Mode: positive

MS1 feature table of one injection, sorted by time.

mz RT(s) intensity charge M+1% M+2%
732.430 882 1.6e1 - - -
685.109 882 1.5e1 - - -
117.960 882 1.5e1 - - -
140.998 883 5.7e1 - - -
624.641 883 1.9e1 - - -
604.573 883 1.8e1 - - -
644.614 883 1.5e1 - - -
142.991 883 2.3e1 - - -
588.537 883 1.6e1 - - -
616.423 883 1.2e1 - - -
314.270 884 2.1e1 - - -
554.551 884 1.8e1 - - -
468.451 884 1.7e1 - - -
540.554 884 1.6e1 - - -
576.550 884 1.4e1 - - -
548.515 884 2.1e1 - - -
102.127 884 1.3e1 - - -
732.442 884 1.2e1 - - -
244.881 884 1.1e1 - - -
271.096 885 3.2e1 - - -
110.017 885 1.3e1 - - -
549.513 885 1.2e1 - - -
284.912 885 3.2e1 - - -
524.510 885 2.5e1 - - -
480.444 885 2.0e1 - - -
552.538 885 1.8e1 - - -
630.589 886 1.9e1 - - -
965.533 886 1.2e1 - - -
542.191 886 2.4e1 - - -
632.591 886 1.7e1 - - -
616.588 886 1.2e1 - - -
593.596 886 1.1e1 - - -
622.631 887 2.4e1 - - -
564.544 887 2.1e1 - - -
662.661 887 1.9e1 - - -
624.629 887 1.7e1 - - -
286.913 887 1.4e1 - - -
715.225 887 1.3e1 - - -
628.570 887 1.2e1 - - -
100.958 887 1.2e1 - - -
640.136 887 1.1e1 - - -
144.984 887 2.2e1 - - -
568.573 887 1.9e1 - - -
540.194 888 3.3e1 - - -
115.967 888 2.9e1 - - -
538.525 888 2.4e1 - - -
433.243 888 1.5e1 - - -
672.635 888 1.3e1 - - -
182.964 888 3.7e1 - - -
606.596 888 2.3e1 - - -
560.506 888 1.4e1 - - -
591.563 888 1.4e1 - - -
141.986 889 5.5e1 - - -
608.609 889 2.3e1 - - -
508.477 889 2.3e1 - - -
290.612 889 1.6e1 - - -
484.490 889 1.6e1 - - -
1023.457 889 1.3e1 - - -
647.637 889 1.3e1 - - -
609.178 889 1.1e1 - - -
580.578 890 3.5e1 - - -
302.981 890 2.8e1 - - -
550.529 890 2.3e1 - - -
537.186 890 1.4e1 - - -
286.903 890 1.7e1 - - -
449.262 891 3.6e1 - - -
302.974 891 3.4e1 - - -
594.595 891 3.3e1 - - -
482.463 891 2.2e1 - - -
241.892 891 1.9e1 - - -
641.127 891 1.8e1 - - -
685.128 891 1.7e1 - - -
312.259 891 1.6e1 - - -
478.445 891 1.4e1 - - -
600.558 891 1.3e1 - - -
633.615 891 1.2e1 - - -
542.564 891 1.3e1 - - -
433.239 891 1.2e1 - - -
662.657 892 1.9e1 - - -
138.978 892 1.8e1 - - -
637.657 892 1.3e1 - - -
537.528 892 1.3e1 - - -
282.281 892 4.8e1 - - -
592.581 892 3.0e1 - - -
576.540 892 2.6e1 - - -
494.465 892 2.4e1 - - -
646.632 892 2.1e1 - - -
523.498 893 1.3e1 - - -
117.960 893 1.3e1 - - -
651.657 893 1.2e1 - - -
634.632 893 2.8e1 1 62 -
509.491 893 1.8e1 - - -
644.610 893 1.7e1 - - -
987.529 893 1.6e1 - - -
290.607 893 1.5e1 - - -
611.635 893 1.2e1 - - -
508.480 894 3.5e1 - - -
520.485 894 2.8e1 - - -
643.121 894 1.3e1 - - -
580.574 894 2.3e1 - - -
591.564 894 1.8e1 - - -
304.976 894 1.6e1 - - -
688.679 894 1.3e1 - - -
102.128 894 1.3e1 - - -
510.500 895 3.3e1 - - -
618.597 895 3.2e1 - - -
632.617 895 2.5e1 - - -
582.596 895 2.4e1 - - -
604.573 895 2.2e1 - - -
767.444 895 2.0e1 - - -
518.470 895 1.9e1 - - -
676.673 895 1.8e1 - - -
664.671 895 1.4e1 - - -
661.632 895 1.2e1 - - -
536.518 895 3.6e1 - - -
524.516 895 2.9e1 - - -
608.619 895 2.7e1 - - -
540.547 895 2.4e1 - - -
532.482 895 2.3e1 - - -
624.638 895 2.1e1 - - -
512.524 895 2.0e1 - - -
468.442 895 1.8e1 - - -
535.512 895 1.6e1 - - -
640.143 895 1.4e1 - - -
615.406 895 1.2e1 - - -
291.609 896 1.6e1 - - -
113.964 896 1.3e1 - - -
637.650 896 1.2e1 - - -
245.883 897 3.7e1 - - -
520.475 897 3.2e1 - - -
313.898 897 1.6e1 - - -
553.546 897 1.5e1 - - -
511.519 897 1.4e1 - - -
448.252 897 5.2e1 - - -
548.515 897 3.7e1 1 43 -
582.584 897 2.3e1 - - -
648.631 897 2.3e1 - - -
642.471 897 2.2e1 - - -
101.010 897 1.5e1 - - -
1023.491 897 1.3e1 - - -
483.274 897 1.2e1 - - -
284.913 898 3.8e1 - - -
640.116 898 1.6e1 - - -
244.889 898 1.4e1 - - -
615.567 898 1.2e1 - - -
603.573 898 1.2e1 - - -
625.641 898 1.1e1 - - -
245.879 898 4.7e1 - - -
552.549 898 3.5e1 - - -
510.505 898 3.5e1 - - -
560.508 898 2.8e1 1 36 -
565.542 898 1.9e1 - - -
575.543 898 1.8e1 - - -
647.429 898 1.7e1 - - -
570.591 898 1.1e1 - - -
337.165 899 3.9e1 - - -
620.613 899 3.0e1 - - -
527.245 899 2.4e1 - - -
529.259 899 2.2e1 - - -
498.498 899 1.9e1 - - -
496.481 899 2.9e1 - - -
186.980 900 5.4e1 - - -
337.170 900 4.6e1 - - -
576.552 900 3.1e1 - - -
639.130 900 2.8e1 - - -
339.168 900 2.6e1 - - -
572.518 900 2.2e1 - - -
607.595 900 2.1e1 - - -
182.190 900 1.4e1 - - -
454.430 900 1.2e1 - - -
542.195 900 2.6e1 - - -
616.565 900 2.2e1 - - -
662.658 900 2.0e1 - - -
518.478 900 1.9e1 - - -
715.189 900 1.5e1 - - -
506.257 901 4.7e1 - - -
636.634 901 2.7e1 - - -
632.616 901 2.6e1 - - -
593.585 901 1.8e1 - - -
497.488 901 1.8e1 - - -
582.595 901 1.8e1 - - -
578.186 901 1.3e1 - - -
538.192 901 1.2e1 - - -
578.568 901 3.4e1 - - -
526.537 901 2.1e1 - - -
586.535 901 1.9e1 - - -
614.571 901 1.7e1 - - -
589.550 901 1.4e1 - - -
690.673 901 1.4e1 - - -
507.466 901 1.4e1 - - -
102.507 901 1.2e1 - - -
578.561 902 3.3e1 - - -
590.562 902 3.1e1 - - -
244.884 902 2.6e1 - - -
544.486 902 1.7e1 - - -
631.609 902 1.6e1 - - -
429.370 902 1.5e1 - - -
611.627 902 1.4e1 - - -
273.168 902 1.3e1 - - -
480.451 902 2.3e1 - - -
